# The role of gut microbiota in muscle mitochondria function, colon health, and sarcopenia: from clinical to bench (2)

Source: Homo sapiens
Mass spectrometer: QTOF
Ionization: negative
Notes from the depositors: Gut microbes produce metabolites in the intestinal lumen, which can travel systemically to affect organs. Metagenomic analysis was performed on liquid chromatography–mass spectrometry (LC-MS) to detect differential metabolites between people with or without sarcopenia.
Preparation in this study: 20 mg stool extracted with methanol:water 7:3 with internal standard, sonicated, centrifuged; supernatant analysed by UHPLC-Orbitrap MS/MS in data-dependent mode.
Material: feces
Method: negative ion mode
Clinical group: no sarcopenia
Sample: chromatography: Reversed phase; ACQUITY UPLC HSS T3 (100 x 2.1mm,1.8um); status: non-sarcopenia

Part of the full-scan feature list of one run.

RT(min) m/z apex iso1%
3.61 146.091 3.6e2 -
3.61 256.822 2.5e2 -
3.63 99.082 7.2e2 -
3.63 269.913 3.3e2 -
3.63 145.862 2.9e2 -
3.64 119.037 4.5e2 -
3.64 121.029 3.8e2 -
3.64 199.098 5.4e2 -
3.64 201.025 2.9e2 -
3.65 217.108 3.5e2 -
3.66 247.058 1.1e3 -
3.66 243.124 9.3e2 -
3.66 207.066 5.9e2 -
3.66 349.941 5.2e2 -
3.66 387.905 4.7e2 -
3.66 331.118 4.6e2 -
3.66 167.035 3.0e2 -
3.67 285.004 9.6e2 -
3.67 329.102 9.1e2 -
3.67 353.100 9.1e2 -
3.67 223.015 8.8e2 -
3.67 93.035 7.6e2 -
3.67 413.277 6.3e2 -
3.67 357.121 6.0e2 -
3.67 457.980 5.5e2 -
3.67 323.902 5.3e2 -
3.67 309.927 4.8e2 -
3.67 279.016 4.2e2 -
3.67 277.155 3.4e2 -
3.67 352.915 3.2e2 -
3.68 455.983 9.9e2 -
3.68 385.908 7.0e2 -
3.68 323.044 6.8e2 -
3.68 307.930 6.1e2 -
3.68 259.145 5.6e2 -
3.68 121.066 5.5e2 -
3.68 301.975 4.3e2 -
3.68 290.928 4.3e2 -
3.68 255.232 3.0e2 -
3.68 171.066 2.4e2 -
3.68 351.937 4.0e2 -
3.68 299.000 4.0e2 -
3.68 256.822 3.8e2 -
3.69 393.893 3.3e2 -
3.69 189.858 2.8e2 -
3.70 227.129 1.0e3 -
3.70 261.134 3.0e2 -
3.71 166.834 2.6e2 -
3.73 159.066 6.1e2 -
3.73 217.850 3.6e2 -
3.73 321.905 3.0e2 -
3.73 577.134 8.9e2 45
3.74 367.012 4.4e2 -
3.75 467.166 7.6e2 -
3.75 281.248 4.4e2 -
3.76 383.043 5.0e2 -
3.76 199.763 2.6e2 -
3.78 273.076 4.1e2 -
3.78 275.092 5.3e2 -
3.79 185.874 4.3e2 -
3.79 194.956 3.8e2 -
3.79 213.113 3.1e2 -
3.79 407.144 3.1e2 -
3.80 254.949 3.6e2 -
3.80 173.012 3.5e2 -
3.80 197.930 3.1e2 -
3.81 166.833 2.8e2 -
3.82 208.025 3.1e2 -
3.83 175.043 5.1e2 -
3.83 811.212 4.8e2 -
3.83 323.881 4.7e2 -
3.83 157.087 1.0e3 -
3.83 195.933 9.5e2 -
3.83 164.037 8.4e2 -
3.83 325.878 5.1e2 -
3.83 225.076 4.9e2 -
3.84 220.847 4.5e2 -
3.84 113.989 3.8e2 -
3.84 383.044 3.3e2 -
3.85 209.046 3.4e2 -
3.86 258.819 2.8e2 -
3.88 363.941 2.6e2 -
3.88 219.124 3.1e2 -
3.88 231.123 2.9e2 -
3.89 308.113 8.9e2 -
3.89 168.914 3.8e2 -
3.90 217.108 5.4e2 -
3.91 129.056 2.7e2 -
3.92 201.889 7.8e2 -
3.92 243.897 6.6e2 -
3.92 157.051 5.2e2 -
3.92 184.882 4.3e2 -
3.92 299.160 3.9e2 -
3.92 189.858 2.9e2 -
3.92 514.892 2.7e2 -
3.93 217.852 4.5e2 -
3.93 181.839 3.8e2 -
3.93 1036.992 3.1e2 -
3.93 396.143 6.6e2 -
3.93 245.895 3.8e2 -
3.93 181.938 3.7e2 -
3.93 473.107 2.8e2 -
3.94 121.066 7.9e2 -
3.94 203.886 5.5e2 -
3.94 325.897 5.3e2 -
3.94 586.140 4.9e2 -
3.94 145.862 3.9e2 -
3.95 223.844 7.5e2 -
3.95 256.822 3.6e2 -
3.96 162.807 4.4e2 -
3.96 279.865 3.3e2 -
3.97 275.092 9.7e2 -
3.97 320.077 4.9e2 -
3.97 255.232 2.8e2 -
3.98 215.129 6.3e2 -
3.98 441.121 9.2e2 -
3.98 415.201 3.8e2 -
3.99 345.134 7.9e2 -
3.99 315.123 5.8e2 -
3.99 381.110 5.2e2 -
3.99 327.123 4.6e2 -
3.99 217.851 4.5e2 -
3.99 111.075 4.1e2 -
3.99 291.989 3.2e2 -
4.00 241.049 9.9e2 -
4.00 214.030 9.1e2 -
4.00 408.129 7.6e2 -
4.00 320.906 7.1e2 -
4.00 298.946 7.0e2 -
4.00 276.020 6.5e2 -
4.00 314.060 6.3e2 -
4.00 367.011 6.1e2 -
4.00 300.943 4.5e2 -
4.00 376.923 4.3e2 -
4.00 292.990 3.4e2 -
4.00 320.009 3.4e2 -
4.01 317.034 5.8e2 -
4.01 290.016 4.4e2 -
4.01 335.131 3.7e2 -
4.03 93.035 3.6e2 -
4.05 395.170 5.5e2 -
4.06 131.038 4.1e2 -
4.06 344.926 3.5e2 -
4.06 258.819 2.8e2 -
4.07 405.108 9.2e2 -
4.07 519.120 6.8e2 -
4.07 582.116 5.5e2 -
4.07 380.902 5.4e2 -
4.07 382.900 4.6e2 -
4.07 555.097 4.5e2 -
4.07 468.104 3.9e2 -
4.07 484.098 3.8e2 -
4.07 357.097 3.4e2 -
4.07 361.082 3.4e2 -
4.07 393.107 3.1e2 -
4.07 365.029 2.6e2 -
4.08 330.928 1.1e3 -
4.08 218.045 1.0e3 -
4.08 191.046 8.5e2 -
4.08 142.066 7.9e2 -
4.08 439.113 7.2e2 -
4.08 234.040 7.0e2 -
4.08 160.040 6.0e2 -
4.08 409.140 5.9e2 -
4.08 203.046 5.6e2 -
4.08 129.055 5.4e2 -
4.08 377.112 5.4e2 -
4.08 256.037 5.3e2 -
4.08 365.113 5.3e2 -
4.08 375.097 4.9e2 -
4.08 239.129 4.8e2 -
4.08 286.069 4.4e2 -
4.08 435.083 3.8e2 -
4.08 176.071 3.0e2 -
4.08 346.973 3.0e2 -
4.08 437.097 9.4e2 37
4.08 132.046 8.7e2 -
4.08 407.124 8.3e2 -
4.08 289.043 7.6e2 -
4.08 186.055 7.2e2 -
4.08 347.103 7.1e2 -
4.08 324.015 5.8e2 -
4.08 328.041 5.7e2 -
4.08 567.167 4.1e2 -
4.08 514.891 3.0e2 -
4.09 172.040 6.8e2 -
4.09 186.114 6.3e2 -
4.09 301.034 4.8e2 -
4.09 466.088 3.8e2 -
4.10 262.025 5.9e2 -
4.10 222.831 5.7e2 -
4.11 981.016 3.9e2 -
4.11 181.839 3.5e2 -
4.11 363.939 2.4e2 -
4.12 187.098 4.0e2 -
4.12 256.822 3.3e2 -
4.13 1036.993 2.8e2 -
4.13 165.912 4.1e2 -
4.13 143.991 2.7e2 -
4.14 184.884 5.2e2 -
